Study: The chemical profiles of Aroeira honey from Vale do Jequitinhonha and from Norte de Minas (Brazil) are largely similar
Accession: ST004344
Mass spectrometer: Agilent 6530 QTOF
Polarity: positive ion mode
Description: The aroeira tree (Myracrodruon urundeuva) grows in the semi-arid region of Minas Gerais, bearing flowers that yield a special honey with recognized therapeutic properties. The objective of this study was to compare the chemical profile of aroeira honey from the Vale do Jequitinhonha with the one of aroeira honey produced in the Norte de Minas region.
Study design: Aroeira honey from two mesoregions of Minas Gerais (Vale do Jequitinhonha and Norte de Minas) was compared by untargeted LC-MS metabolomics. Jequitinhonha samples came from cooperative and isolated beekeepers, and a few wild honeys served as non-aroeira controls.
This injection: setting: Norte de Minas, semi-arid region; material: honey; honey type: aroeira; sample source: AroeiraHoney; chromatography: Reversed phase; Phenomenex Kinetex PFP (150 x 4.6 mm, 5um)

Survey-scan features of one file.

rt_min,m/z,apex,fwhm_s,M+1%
2.36,479.048,1.3e3,5,-
2.36,112.997,1.3e3,4,-
2.36,413.214,1.2e3,4,-
2.36,126.972,1.2e3,4,-
2.36,132.102,1.1e3,5,-
2.36,301.060,1.1e3,2,-
2.36,229.121,1.1e3,3,-
2.37,116.071,4.2e3,7,-
2.37,183.050,3.8e3,3,-
2.37,234.991,3.8e3,5,-
2.37,170.090,3.3e3,3,-
2.37,124.992,3.0e3,4,-
2.37,499.224,3.0e3,4,28
2.37,412.182,2.6e3,4,-
2.37,128.070,2.1e3,4,-
2.37,368.156,2.0e3,4,-
2.37,253.001,2.0e3,3,-
2.37,332.969,2.0e3,6,-
2.37,262.054,2.0e3,2,-
2.37,264.105,1.9e3,4,-
2.37,146.081,1.9e3,7,-
2.37,295.150,1.8e3,4,-
2.37,398.167,1.7e3,4,-
2.37,150.110,1.7e3,4,-
2.37,191.103,1.7e3,4,-
2.37,106.051,1.6e3,3,-
2.37,394.172,1.6e3,4,-
2.37,198.081,1.6e3,4,-
2.37,140.985,1.5e3,4,-
2.37,283.068,1.5e3,2,-
2.37,275.993,1.5e3,3,-
2.37,218.104,1.5e3,5,-
2.37,400.178,1.5e3,5,-
2.37,486.184,1.4e3,12,-
2.37,270.144,1.4e3,2,-
2.37,140.071,1.2e3,10,-
2.37,182.535,1.2e3,8,-
2.37,407.059,1.1e3,4,-
2.37,230.104,1.1e3,3,-
2.37,450.169,1.1e3,5,-
2.38,273.084,4.4e3,4,42
2.38,399.084,4.4e3,5,-
2.38,597.110,2.6e3,3,-
2.38,433.021,2.5e3,3,-
2.38,462.173,2.4e3,7,-
2.38,567.103,2.3e3,4,-
2.38,111.055,2.3e3,5,-
2.38,244.118,2.3e3,3,-
2.38,121.050,2.1e3,8,-
2.38,273.144,2.0e3,5,-
2.38,349.072,1.8e3,4,-
2.38,277.051,1.5e3,4,-
2.38,153.035,1.5e3,4,-
2.38,154.094,1.4e3,6,-
2.38,391.286,1.4e3,7,-
2.38,458.189,1.2e3,4,-
2.39,307.013,4.1e3,3,-
2.39,307.060,3.9e3,4,-
2.39,216.124,3.1e3,5,-
2.39,432.169,2.9e3,2,-
2.39,202.071,2.5e3,6,-
2.39,457.203,2.2e3,3,-
2.39,189.135,2.2e3,3,-
2.39,291.155,2.1e3,10,-
2.39,495.019,2.0e3,4,-
2.39,759.164,1.9e3,2,-
2.39,387.090,1.9e3,2,-
2.39,297.014,1.8e3,2,-
2.39,387.040,1.6e3,4,-
2.39,101.007,1.6e3,4,-
2.39,821.161,1.6e3,4,-
2.39,112.040,1.5e3,5,-
2.39,185.026,1.5e3,5,-
2.39,157.080,1.5e3,4,-
2.39,126.948,1.4e3,7,-
2.39,138.055,1.3e3,3,-
2.39,222.098,1.2e3,3,-
2.40,247.040,4.7e3,3,-
2.40,325.071,3.9e3,3,-
2.40,157.008,3.7e3,3,-
2.40,220.082,3.5e3,5,-
2.40,219.046,3.4e3,3,-
2.40,114.948,3.4e3,3,-
2.40,396.151,3.3e3,4,34
2.40,187.018,3.0e3,4,-
2.40,216.980,2.6e3,4,-
2.40,147.077,2.2e3,4,-
2.40,229.028,2.0e3,2,-
2.40,280.056,1.8e3,4,-
2.40,202.042,1.7e3,5,-
2.40,159.024,1.6e3,3,-
2.40,146.022,1.4e3,4,-
2.40,369.086,1.4e3,3,-
2.40,316.110,1.1e3,5,-
2.40,250.128,4.1e3,7,-
2.40,547.145,3.8e3,5,35
2.40,355.109,3.4e3,3,-
2.40,126.022,3.2e3,3,-
2.40,622.171,2.5e3,3,-
2.40,161.028,2.5e3,6,-
2.40,739.159,2.5e3,3,-
2.40,525.667,2.2e3,2,-
2.40,268.104,2.1e3,4,-
2.40,337.022,2.1e3,5,-
2.40,176.969,1.7e3,4,-
2.40,172.061,1.7e3,4,-
2.40,127.065,1.6e3,4,-
2.40,449.002,1.5e3,5,-
2.40,738.153,1.5e3,2,-
2.41,187.079,2.9e3,3,-
2.41,435.638,2.7e3,2,-
2.41,776.235,2.3e3,2,80
2.41,434.120,1.9e3,2,-
2.41,857.258,1.8e3,3,60
2.41,703.195,1.6e3,2,-
2.41,867.240,1.6e3,5,-
2.41,938.284,1.3e3,5,-
2.42,134.046,3.8e3,5,-
2.42,217.155,3.8e3,4,-
2.42,307.105,1.4e3,3,-
2.43,201.007,3.9e3,7,-
2.43,132.065,3.7e3,6,-
2.43,811.272,2.3e3,7,-
2.43,152.024,2.1e3,7,-
2.43,182.997,2.0e3,7,-
2.43,430.157,1.6e3,4,-
2.43,140.987,1.6e3,7,-
2.43,131.017,1.2e3,4,-
2.44,487.167,4.0e3,3,-
2.44,649.219,3.9e3,8,28
2.44,155.028,2.4e3,3,-
2.44,973.324,1.5e3,8,-
2.44,198.969,1.4e3,10,-
2.44,485.150,1.1e3,9,-
2.45,321.051,2.4e3,5,-
2.45,161.031,1.9e3,5,-
2.45,507.113,1.5e3,9,-
2.45,186.969,2.9e3,8,-
2.45,516.158,2.2e3,5,-
2.45,345.058,2.0e3,7,-
2.45,146.024,1.8e3,6,-
2.45,434.623,1.8e3,3,-
2.45,120.066,1.3e3,5,-
2.45,167.026,1.1e3,5,-
2.46,110.976,4.5e3,10,-
2.46,148.060,4.4e3,4,-
2.46,158.081,3.9e3,3,-
2.46,515.146,3.5e3,4,39
2.46,524.653,3.5e3,5,-
2.46,137.023,2.6e3,8,-
2.46,278.089,2.6e3,4,-
2.46,652.231,2.2e3,3,-
2.46,152.986,1.6e3,7,-
2.46,379.035,1.3e3,6,-
2.46,197.043,1.2e3,7,-
2.46,238.071,1.1e3,3,-
2.47,170.997,4.4e3,6,-
2.47,634.220,2.9e3,3,-
2.47,263.061,2.7e3,6,-
2.47,191.541,2.4e3,10,-
2.47,311.074,2.3e3,6,-
2.47,167.033,2.2e3,9,-
2.47,559.096,1.5e3,4,-
2.47,596.673,1.4e3,3,-
2.47,345.104,1.3e3,5,-
2.47,630.225,1.3e3,6,-
2.47,113.072,1.3e3,3,-
2.47,212.063,1.3e3,5,-
2.47,506.136,1.2e3,3,-
2.47,442.103,1.2e3,4,-
2.47,289.002,1.2e3,5,-
2.47,344.148,1.1e3,4,-
2.48,125.023,4.5e3,9,-
2.48,635.180,4.4e3,7,-
2.48,468.172,4.3e3,6,-
2.48,613.196,3.8e3,5,-
2.48,195.066,3.8e3,8,-
2.48,256.082,2.5e3,5,-
2.48,344.086,2.0e3,4,-
2.48,150.063,1.4e3,6,-
2.48,651.156,1.4e3,7,-
2.48,230.076,1.1e3,6,-
2.49,405.141,4.2e3,4,-
2.49,208.065,2.5e3,5,-
2.49,113.024,2.5e3,9,-
2.49,217.051,2.2e3,6,-
2.49,361.087,2.2e3,5,-
2.49,131.049,1.9e3,7,-
2.49,187.061,1.6e3,4,-
2.49,326.117,1.6e3,9,-
2.49,261.097,1.4e3,3,-
2.50,259.083,4.2e3,6,-
2.50,247.083,4.1e3,10,-
2.50,137.060,4.1e3,6,-
2.50,107.049,4.1e3,6,-
2.50,565.177,3.1e3,5,-
2.50,133.064,2.8e3,6,-
2.50,141.055,1.9e3,8,-
2.50,125.061,1.9e3,10,-
2.50,183.065,1.9e3,7,-
